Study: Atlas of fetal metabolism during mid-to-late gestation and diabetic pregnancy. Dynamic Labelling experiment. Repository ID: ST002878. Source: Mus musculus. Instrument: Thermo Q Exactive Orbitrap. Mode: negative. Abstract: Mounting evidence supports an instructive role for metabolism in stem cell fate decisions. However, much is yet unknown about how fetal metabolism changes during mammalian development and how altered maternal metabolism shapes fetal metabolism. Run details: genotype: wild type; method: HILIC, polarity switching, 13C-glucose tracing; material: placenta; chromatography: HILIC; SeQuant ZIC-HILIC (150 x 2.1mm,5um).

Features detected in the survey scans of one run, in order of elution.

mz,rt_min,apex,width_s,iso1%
253.085,22.26,1.1e4,26,-
161.082,22.26,1.1e4,69,-
94.982,22.32,1.5e4,16,-
178.072,22.32,1.0e4,20,-
97.028,22.32,9.9e3,23,-
194.081,22.37,1.2e4,711,-
294.922,22.43,1.6e4,282,-
92.033,22.43,1.4e4,36,-
156.955,22.43,1.2e4,33,-
229.071,22.43,9.6e3,26,-
316.892,22.48,5.2e4,125,-
416.852,22.48,3.5e4,82,-
190.072,22.48,2.3e4,314,-
140.034,22.48,1.9e4,209,-
234.956,22.48,1.8e4,150,-
290.887,22.48,1.6e4,19,-
398.838,22.48,1.3e4,26,-
224.914,22.48,1.2e4,118,-
123.044,22.48,1.0e4,20,-
234.943,22.53,6.0e4,408,-
124.039,22.53,3.2e4,206,-
482.822,22.53,3.2e4,29,-
96.996,22.53,2.2e4,371,-
117.019,22.53,1.6e4,62,-
103.002,22.53,1.1e4,66,-
161.045,22.59,6.5e4,193,-
100.002,22.59,6.3e4,121,-
300.915,22.59,3.4e4,56,-
342.871,22.59,2.9e4,65,-
216.933,22.59,2.4e4,85,-
343.869,22.59,2.3e4,26,-
168.076,22.59,1.5e4,196,-
156.055,22.59,1.5e4,345,-
178.932,22.59,1.3e4,160,-
157.060,22.59,1.3e4,95,-
108.019,22.64,1.6e5,183,-
382.863,22.64,4.8e4,29,-
355.877,22.64,4.3e4,16,-
448.835,22.64,3.1e4,23,-
218.067,22.64,2.1e4,82,-
